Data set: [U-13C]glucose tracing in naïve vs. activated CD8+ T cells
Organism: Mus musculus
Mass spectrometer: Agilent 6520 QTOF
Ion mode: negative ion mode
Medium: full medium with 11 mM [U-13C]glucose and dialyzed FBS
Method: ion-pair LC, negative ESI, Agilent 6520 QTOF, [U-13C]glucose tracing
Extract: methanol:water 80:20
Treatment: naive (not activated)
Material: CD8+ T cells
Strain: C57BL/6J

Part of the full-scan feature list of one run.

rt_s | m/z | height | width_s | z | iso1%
87 | 505.013 | 1.2e3 | 3 | - | -
87 | 327.006 | 1.1e3 | 4 | - | -
87 | 361.002 | 2.8e3 | 3 | - | -
87 | 355.012 | 1.8e3 | 2 | - | -
87 | 393.007 | 1.7e3 | 7 | - | -
87 | 457.015 | 1.3e3 | 3 | - | -
87 | 333.010 | 1.3e3 | 2 | - | -
87 | 265.000 | 1.3e3 | 1 | - | -
87 | 459.012 | 1.2e3 | 11 | - | -
87 | 507.016 | 1.2e3 | 7 | - | -
87 | 467.019 | 1.2e3 | 3 | - | -
87 | 313.005 | 1.2e3 | 8 | - | -
87 | 485.017 | 1.1e3 | 13 | - | -
87 | 531.018 | 1.1e3 | 3 | - | -
87 | 477.018 | 1.1e3 | 8 | - | -
87 | 346.183 | 2.5e3 | 2 | 1 | 25
87 | 363.007 | 1.5e3 | 9 | - | -
87 | 307.002 | 1.4e3 | 7 | - | -
87 | 425.009 | 1.3e3 | 2 | - | -
87 | 451.022 | 1.2e3 | 2 | - | -
87 | 367.014 | 1.2e3 | 2 | - | -
87 | 291.005 | 1.2e3 | 2 | - | -
87 | 427.013 | 1.1e3 | 25 | - | -
87 | 521.024 | 1.1e3 | 2 | - | -
88 | 100.933 | 3.3e3 | 3 | - | -
88 | 342.269 | 2.1e3 | 2 | - | -
88 | 369.009 | 1.3e3 | 3 | - | -
88 | 325.007 | 1.3e3 | 3 | - | -
88 | 465.015 | 1.2e3 | 3 | - | -
88 | 513.019 | 1.2e3 | 8 | - | -
88 | 345.005 | 1.1e3 | 1 | - | -
88 | 404.157 | 1.3e3 | 2 | - | -
90 | 226.984 | 1.4e3 | 2 | - | -
91 | 185.083 | 2.2e3 | 2 | - | -
92 | 338.102 | 1.1e3 | 2 | - | -
92 | 313.242 | 1.7e3 | 2 | - | -
92 | 407.263 | 2.2e3 | 2 | 1 | 28
92 | 317.001 | 1.4e3 | 2 | - | -
92 | 503.024 | 1.2e3 | 2 | - | -
92 | 346.874 | 1.1e3 | 3 | - | -
93 | 487.022 | 1.7e3 | 3 | - | -
93 | 387.012 | 1.6e3 | 2 | - | -
93 | 347.003 | 1.4e3 | 3 | - | -
93 | 397.010 | 1.3e3 | 2 | - | -
93 | 507.020 | 1.3e3 | 3 | - | -
93 | 461.014 | 1.1e3 | 3 | - | -
93 | 469.018 | 2.1e3 | 2 | - | -
93 | 343.007 | 1.9e3 | 1 | - | -
93 | 381.009 | 1.4e3 | 2 | - | -
93 | 501.018 | 1.3e3 | 2 | - | -
93 | 301.004 | 1.7e3 | 3 | - | -
93 | 537.024 | 1.4e3 | 5 | - | -
93 | 176.998 | 1.2e3 | 2 | - | -
93 | 525.019 | 1.1e3 | 4 | - | -
93 | 541.022 | 1.1e3 | 5 | - | -
93 | 136.863 | 2.7e3 | 3 | - | -
93 | 268.995 | 1.7e3 | 2 | - | -
93 | 326.999 | 1.6e3 | 2 | - | -
93 | 499.018 | 1.4e3 | 3 | - | -
93 | 587.024 | 1.2e3 | 18 | - | -
94 | 401.017 | 1.7e3 | 3 | - | -
94 | 337.011 | 1.6e3 | 4 | - | -
94 | 399.013 | 1.6e3 | 5 | - | -
94 | 431.011 | 1.6e3 | 5 | - | -
94 | 273.012 | 1.4e3 | 4 | - | -
94 | 335.005 | 1.4e3 | 4 | - | -
94 | 218.996 | 1.2e3 | 3 | - | -
94 | 180.988 | 1.1e3 | 6 | - | -
94 | 132.920 | 1.1e3 | 5 | - | -
94 | 375.007 | 2.4e3 | 3 | - | -
94 | 465.021 | 1.5e3 | 4 | - | -
94 | 477.018 | 1.3e3 | 4 | - | -
94 | 389.012 | 1.4e3 | 4 | - | -
95 | 417.012 | 1.9e3 | 6 | - | -
95 | 489.013 | 1.7e3 | 2 | - | -
95 | 501.024 | 1.7e3 | 16 | - | -
95 | 195.812 | 1.7e3 | 4 | - | -
95 | 485.020 | 1.3e3 | 3 | - | -
95 | 249.152 | 1.3e3 | 2 | - | -
95 | 303.006 | 1.3e3 | 3 | - | -
95 | 138.019 | 1.9e3 | 2 | - | -
95 | 473.008 | 1.6e3 | 4 | 1 | 26
95 | 445.010 | 1.3e3 | 5 | - | -
95 | 264.997 | 2.8e3 | 9 | - | -
95 | 197.809 | 2.1e3 | 5 | - | -
95 | 483.021 | 1.7e3 | 5 | - | -
95 | 515.026 | 1.5e3 | 7 | - | -
95 | 230.999 | 1.5e3 | 5 | - | -
95 | 274.995 | 1.3e3 | 5 | - | -
95 | 553.024 | 1.1e3 | 7 | - | -
95 | 509.021 | 1.1e3 | 2 | - | -
95 | 277.147 | 2.6e3 | 2 | - | -
95 | 411.007 | 1.9e3 | 8 | - | -
95 | 305.011 | 1.8e3 | 4 | - | -
95 | 369.008 | 1.8e3 | 4 | - | -
95 | 317.002 | 1.6e3 | 4 | - | -
95 | 547.028 | 1.2e3 | 10 | - | -
95 | 238.999 | 1.2e3 | 3 | - | -
96 | 283.009 | 1.3e3 | 5 | - | -
96 | 409.008 | 1.9e3 | 13 | - | -
96 | 415.017 | 1.7e3 | 7 | - | -
96 | 505.013 | 1.6e3 | 6 | - | -
96 | 247.002 | 1.7e3 | 5 | - | -
96 | 551.025 | 1.4e3 | 9 | 1 | 26
96 | 260.999 | 1.2e3 | 6 | - | -
97 | 469.022 | 2.4e3 | 8 | - | -
97 | 417.016 | 2.2e3 | 10 | - | -
97 | 519.023 | 1.7e3 | 19 | 1 | 17
97 | 331.002 | 1.7e3 | 6 | - | -
97 | 491.014 | 1.5e3 | 14 | - | -
97 | 489.019 | 1.5e3 | 2 | - | -
97 | 263.005 | 1.4e3 | 3 | - | -
97 | 461.017 | 1.3e3 | 8 | - | -
97 | 549.024 | 1.2e3 | 6 | - | -
97 | 543.024 | 1.2e3 | 9 | - | -
97 | 383.016 | 1.9e3 | 8 | - | -
97 | 369.014 | 1.9e3 | 5 | - | -
97 | 345.008 | 1.8e3 | 14 | - | -
97 | 505.019 | 1.7e3 | 9 | - | -
97 | 349.008 | 1.7e3 | 10 | - | -
97 | 413.014 | 1.6e3 | 10 | - | -
97 | 537.018 | 1.5e3 | 1 | - | -
97 | 507.022 | 1.5e3 | 5 | - | -
97 | 463.020 | 1.4e3 | 5 | - | -
97 | 523.020 | 1.3e3 | 6 | - | -
97 | 493.018 | 1.3e3 | 11 | - | -
97 | 511.024 | 1.3e3 | 13 | - | -
97 | 563.026 | 1.1e3 | 8 | - | -
97 | 449.017 | 1.9e3 | 14 | - | -
97 | 305.014 | 1.8e3 | 1 | - | -
97 | 287.001 | 1.8e3 | 7 | - | -
97 | 425.012 | 1.8e3 | 15 | - | -
97 | 367.010 | 1.7e3 | 12 | - | -
97 | 465.022 | 1.7e3 | 5 | 1 | 21
97 | 463.015 | 1.5e3 | 7 | - | -
97 | 311.004 | 1.5e3 | 4 | - | -
97 | 231.002 | 1.4e3 | 1 | - | -
97 | 567.022 | 1.2e3 | 8 | - | -
97 | 293.003 | 1.1e3 | 4 | - | -
97 | 419.019 | 2.5e3 | 8 | - | -
97 | 117.020 | 2.2e3 | 1 | - | -
97 | 401.017 | 2.1e3 | 6 | - | -
97 | 385.010 | 2.0e3 | 11 | - | -
97 | 467.016 | 1.9e3 | 7 | - | -
97 | 317.009 | 1.7e3 | 3 | - | -
97 | 365.014 | 1.6e3 | 13 | - | -
97 | 459.015 | 1.6e3 | 7 | - | -
97 | 481.016 | 1.6e3 | 8 | - | -
97 | 477.022 | 1.5e3 | 3 | 1 | 26
97 | 533.024 | 1.5e3 | 11 | - | -
97 | 429.022 | 1.4e3 | 2 | - | -
97 | 495.018 | 1.4e3 | 7 | - | -
97 | 503.017 | 1.4e3 | 4 | - | -
97 | 539.018 | 1.4e3 | 9 | - | -
97 | 499.022 | 1.4e3 | 13 | - | -
97 | 234.997 | 1.4e3 | 7 | - | -
97 | 535.022 | 1.4e3 | 9 | - | -
97 | 561.029 | 1.1e3 | 6 | - | -
98 | 405.015 | 3.4e3 | 17 | - | -
98 | 435.015 | 2.1e3 | 17 | - | -
98 | 433.019 | 2.1e3 | 7 | - | -
98 | 363.009 | 1.8e3 | 9 | - | -
98 | 421.016 | 1.8e3 | 14 | - | -
98 | 333.011 | 1.7e3 | 2 | - | -
98 | 281.002 | 1.6e3 | 8 | - | -
98 | 427.016 | 1.4e3 | 10 | - | -
98 | 509.019 | 1.4e3 | 9 | - | -
98 | 569.027 | 1.4e3 | 14 | - | -
98 | 513.022 | 1.3e3 | 10 | - | -
98 | 527.021 | 1.3e3 | 9 | - | -
98 | 313.009 | 1.2e3 | 2 | - | -
98 | 521.018 | 1.2e3 | 10 | - | -
98 | 583.033 | 1.1e3 | 6 | - | -
98 | 579.032 | 1.1e3 | 17 | - | -
98 | 343.007 | 3.5e3 | 10 | - | -
98 | 375.008 | 2.8e3 | 13 | 1 | 17
98 | 393.006 | 2.6e3 | 11 | - | -
98 | 269.000 | 2.3e3 | 7 | - | -
98 | 407.010 | 1.8e3 | 8 | - | -
98 | 447.019 | 1.7e3 | 11 | 1 | 20
98 | 475.014 | 1.7e3 | 9 | - | -
98 | 313.003 | 1.6e3 | 5 | - | -
98 | 531.020 | 1.4e3 | 12 | - | -
98 | 271.009 | 1.4e3 | 6 | - | -
98 | 365.018 | 1.3e3 | 2 | - | -
98 | 555.020 | 1.1e3 | 12 | - | -
98 | 373.010 | 3.4e3 | 11 | - | -
98 | 377.006 | 3.4e3 | 3 | 1 | 11
98 | 387.019 | 2.7e3 | 8 | 1 | 22
98 | 391.005 | 2.6e3 | 12 | - | -
98 | 335.007 | 1.9e3 | 8 | - | -
98 | 445.016 | 1.6e3 | 10 | - | -
98 | 285.008 | 1.5e3 | 1 | - | -
98 | 337.017 | 2.3e3 | 7 | - | -
98 | 351.011 | 2.1e3 | 6 | - | -
98 | 451.020 | 2.0e3 | 13 | - | -
98 | 353.013 | 1.8e3 | 4 | - | -
98 | 403.013 | 1.7e3 | 7 | - | -
98 | 381.009 | 1.7e3 | 9 | - | -
98 | 283.007 | 1.6e3 | 4 | - | -
98 | 303.010 | 1.6e3 | 8 | - | -
98 | 267.004 | 1.3e3 | 5 | - | -
98 | 479.022 | 1.3e3 | 10 | - | -
99 | 301.008 | 2.2e3 | 17 | - | -
99 | 399.016 | 2.0e3 | 6 | - | -
99 | 393.010 | 2.0e3 | 3 | - | -
99 | 467.017 | 1.7e3 | 6 | - | -
99 | 236.995 | 1.6e3 | 8 | - | -
99 | 144.994 | 1.4e3 | 7 | - | -
99 | 443.013 | 1.4e3 | 12 | - | -
99 | 239.003 | 1.2e3 | 5 | - | -
99 | 299.005 | 1.8e3 | 13 | - | -
99 | 429.012 | 1.8e3 | 9 | - | -
99 | 327.004 | 1.8e3 | 12 | - | -
99 | 218.996 | 1.7e3 | 7 | - | -
99 | 278.999 | 1.5e3 | 1 | - | -
99 | 194.999 | 1.5e3 | 7 | - | -
99 | 315.009 | 1.4e3 | 5 | - | -
99 | 357.006 | 2.4e3 | 15 | - | -
99 | 319.008 | 1.9e3 | 3 | - | -
99 | 395.010 | 1.8e3 | 9 | - | -
99 | 471.017 | 1.8e3 | 14 | - | -
99 | 515.030 | 1.4e3 | 5 | - | -
99 | 347.008 | 1.4e3 | 4 | - | -
99 | 285.005 | 1.3e3 | 2 | - | -
99 | 497.027 | 1.3e3 | 10 | - | -
99 | 581.018 | 1.2e3 | 9 | - | -
99 | 527.028 | 1.1e3 | 3 | - | -
99 | 223.024 | 3.6e3 | 1 | 1 | 20
99 | 323.012 | 3.1e3 | 7 | - | -
99 | 337.015 | 2.3e3 | 2 | - | -
99 | 483.020 | 1.5e3 | 5 | 1 | 27
99 | 253.005 | 1.5e3 | 1 | - | -
99 | 231.000 | 1.5e3 | 3 | - | -
99 | 207.002 | 1.4e3 | 10 | - | -
99 | 299.261 | 1.4e3 | 1 | - | -
99 | 221.083 | 1.1e3 | 1 | - | -
99 | 517.025 | 1.1e3 | 2 | - | -
100 | 273.017 | 3.5e3 | 4 | - | -
100 | 421.161 | 3.0e3 | 1 | 1 | 22
100 | 431.190 | 2.7e3 | 2 | - | -
100 | 271.140 | 2.6e3 | 1 | - | -
100 | 255.023 | 1.8e3 | 2 | - | -
100 | 180.992 | 1.8e3 | 2 | - | -
100 | 225.001 | 1.6e3 | 7 | - | -
100 | 267.002 | 1.4e3 | 3 | - | -
100 | 271.010 | 1.3e3 | 4 | - | -
100 | 245.001 | 2.9e3 | 13 | - | -
100 | 271.229 | 2.1e3 | 2 | - | -
100 | 212.999 | 2.1e3 | 2 | - | -
100 | 192.992 | 1.9e3 | 2 | - | -
100 | 415.016 | 1.7e3 | 11 | - | -
100 | 193.088 | 1.1e3 | 2 | - | -
100 | 415.021 | 1.4e3 | 2 | - | -
100 | 197.808 | 1.4e3 | 2 | - | -
100 | 195.813 | 1.2e3 | 2 | - | -
100 | 305.014 | 1.8e3 | 3 | - | -
100 | 331.006 | 1.6e3 | 10 | - | -
100 | 465.016 | 1.6e3 | 3 | - | -
100 | 281.005 | 1.5e3 | 3 | - | -
101 | 130.993 | 2.1e3 | 2 | - | -
101 | 180.989 | 1.6e3 | 5 | - | -
101 | 251.008 | 1.6e3 | 4 | - | -
101 | 365.020 | 1.4e3 | 2 | - | -
101 | 162.999 | 2.9e3 | 2 | - | -
101 | 269.003 | 2.4e3 | 5 | - | -
101 | 119.036 | 2.3e3 | 10 | - | -
101 | 351.007 | 2.0e3 | 3 | - | -
101 | 313.006 | 1.6e3 | 7 | - | -
101 | 489.019 | 1.2e3 | 2 | - | -
101 | 337.011 | 2.2e3 | 1 | - | -
101 | 311.003 | 1.3e3 | 3 | - | -
101 | 253.001 | 1.2e3 | 3 | - | -
101 | 497.022 | 1.2e3 | 2 | - | -
101 | 403.012 | 1.4e3 | 2 | - | -
102 | 149.994 | 3.0e3 | 2 | - | -
102 | 333.010 | 1.6e3 | 3 | - | -
102 | 251.002 | 1.4e3 | 2 | - | -
102 | 507.017 | 1.3e3 | 6 | - | -
102 | 459.018 | 1.2e3 | 5 | - | -
102 | 309.001 | 2.1e3 | 1 | - | -
102 | 293.179 | 1.7e3 | 3 | 1 | 26
102 | 278.994 | 1.5e3 | 3 | - | -
102 | 69.998 | 1.5e3 | 14 | - | -
102 | 397.009 | 1.4e3 | 3 | - | -
102 | 445.009 | 1.3e3 | 1 | - | -
102 | 262.999 | 1.2e3 | 2 | - | -
102 | 429.014 | 1.2e3 | 3 | - | -
103 | 228.996 | 1.4e3 | 2 | - | -
103 | 343.006 | 2.4e3 | 8 | - | -
103 | 353.009 | 1.5e3 | 3 | - | -
103 | 281.002 | 1.5e3 | 7 | - | -
103 | 407.013 | 1.3e3 | 8 | - | -
104 | 363.008 | 1.7e3 | 5 | - | -
104 | 533.029 | 1.2e3 | 4 | - | -
104 | 577.029 | 1.1e3 | 10 | - | -
104 | 194.993 | 2.5e3 | 2 | - | -
104 | 337.015 | 2.2e3 | 7 | - | -
104 | 321.011 | 2.2e3 | 17 | - | -
104 | 351.014 | 1.9e3 | 2 | - | -
104 | 314.944 | 1.9e3 | 2 | - | -
104 | 287.006 | 1.8e3 | 4 | - | -
104 | 256.998 | 1.8e3 | 12 | - | -
104 | 223.016 | 1.8e3 | 6 | - | -
104 | 403.016 | 1.7e3 | 8 | - | -
104 | 465.021 | 1.7e3 | 8 | - | -
104 | 515.025 | 1.5e3 | 9 | - | -
104 | 463.021 | 1.5e3 | 2 | - | -
104 | 413.016 | 1.4e3 | 3 | - | -
104 | 239.006 | 1.4e3 | 7 | - | -
104 | 517.024 | 1.2e3 | 5 | - | -
104 | 535.025 | 1.2e3 | 4 | - | -
104 | 495.020 | 1.2e3 | 7 | - | -
104 | 373.015 | 3.2e3 | 7 | - | -
104 | 159.008 | 2.4e3 | 3 | - | -
104 | 307.004 | 2.3e3 | 12 | - | -
104 | 207.004 | 2.3e3 | 5 | - | -
104 | 316.940 | 2.3e3 | 1 | - | -
104 | 419.021 | 2.2e3 | 7 | - | -
104 | 433.024 | 1.8e3 | 2 | - | -
104 | 371.011 | 1.8e3 | 14 | - | -
104 | 383.018 | 1.7e3 | 4 | - | -
104 | 191.010 | 1.7e3 | 6 | - | -
104 | 369.019 | 1.6e3 | 3 | - | -
104 | 399.018 | 1.6e3 | 9 | - | -
104 | 303.014 | 1.5e3 | 2 | - | -
104 | 127.074 | 1.5e3 | 1 | - | -
104 | 293.007 | 1.5e3 | 2 | - | -
104 | 497.027 | 1.4e3 | 7 | - | -
104 | 251.012 | 1.4e3 | 3 | - | -
104 | 397.018 | 1.3e3 | 3 | - | -
104 | 199.098 | 1.3e3 | 1 | - | -
104 | 188.952 | 1.3e3 | 1 | - | -
104 | 189.004 | 1.2e3 | 5 | - | -
104 | 279.006 | 1.2e3 | 1 | - | -
104 | 513.026 | 1.2e3 | 6 | - | -
104 | 203.001 | 1.1e3 | 4 | - | -
104 | 289.009 | 2.2e3 | 14 | - | -
104 | 319.006 | 2.0e3 | 7 | - | -
104 | 175.001 | 1.8e3 | 2 | - | -
104 | 317.007 | 1.6e3 | 7 | - | -
104 | 379.007 | 1.4e3 | 3 | - | -
104 | 253.006 | 1.4e3 | 3 | - | -
104 | 445.017 | 1.4e3 | 4 | - | -
104 | 219.003 | 1.3e3 | 1 | - | -
104 | 427.020 | 1.3e3 | 3 | - | -
104 | 235.001 | 1.3e3 | 5 | - | -
104 | 242.998 | 1.2e3 | 12 | - | -
104 | 551.033 | 1.2e3 | 2 | - | -
104 | 529.029 | 1.1e3 | 2 | - | -
104 | 141.009 | 1.1e3 | 2 | - | -
104 | 233.010 | 1.1e3 | 2 | - | -
104 | 527.025 | 1.1e3 | 2 | - | -
104 | 255.015 | 2.1e3 | 6 | - | -
104 | 214.994 | 2.1e3 | 3 | - | -
104 | 197.036 | 1.8e3 | 2 | - | -
104 | 192.994 | 1.7e3 | 4 | - | -
104 | 381.014 | 1.4e3 | 3 | - | -
104 | 205.009 | 1.3e3 | 6 | - | -
104 | 347.017 | 1.2e3 | 2 | - | -
104 | 411.016 | 1.2e3 | 3 | - | -
105 | 307.007 | 2.3e3 | 3 | - | -
105 | 335.011 | 1.8e3 | 4 | - | -
105 | 271.011 | 1.7e3 | 4 | - | -
105 | 154.996 | 1.4e3 | 4 | - | -
105 | 187.001 | 1.2e3 | 3 | - | -
105 | 229.002 | 1.1e3 | 2 | - | -
105 | 387.020 | 2.1e3 | 7 | - | -
105 | 305.018 | 2.0e3 | 6 | - | -
105 | 230.999 | 1.7e3 | 2 | - | -
105 | 385.014 | 1.6e3 | 4 | - | -
105 | 167.071 | 1.3e3 | 2 | - | -
105 | 409.006 | 1.7e3 | 4 | - | -
105 | 295.006 | 1.4e3 | 2 | - | -
105 | 365.021 | 1.3e3 | 3 | - | -
105 | 323.015 | 3.3e3 | 5 | 1 | 17
105 | 455.020 | 1.9e3 | 1 | - | -
106 | 87.008 | 1.5e3 | 4 | - | -
106 | 237.002 | 1.4e3 | 2 | - | -
106 | 630.980 | 1.7e3 | 2 | - | -
106 | 377.006 | 1.6e3 | 1 | - | -
106 | 191.011 | 1.8e3 | 5 | - | -
106 | 177.054 | 1.2e3 | 2 | - | -
106 | 744.970 | 1.1e3 | 2 | - | -
106 | 157.050 | 3.0e3 | 3 | - | -
106 | 580.988 | 1.9e3 | 3 | - | -
106 | 253.002 | 1.4e3 | 2 | - | -
106 | 186.997 | 1.4e3 | 2 | - | -
106 | 397.014 | 1.2e3 | 1 | - | -
107 | 199.806 | 3.1e3 | 5 | - | -
107 | 451.017 | 1.7e3 | 4 | - | -
107 | 381.008 | 1.5e3 | 2 | - | -
107 | 411.010 | 1.2e3 | 4 | - | -
107 | 530.999 | 1.5e3 | 4 | - | -
107 | 347.005 | 1.1e3 | 2 | - | -
107 | 159.009 | 2.3e3 | 4 | - | -
108 | 133.006 | 1.3e3 | 5 | - | -
108 | 483.019 | 1.3e3 | 3 | - | -
108 | 191.008 | 1.7e3 | 3 | - | -
108 | 127.076 | 1.2e3 | 2 | - | -
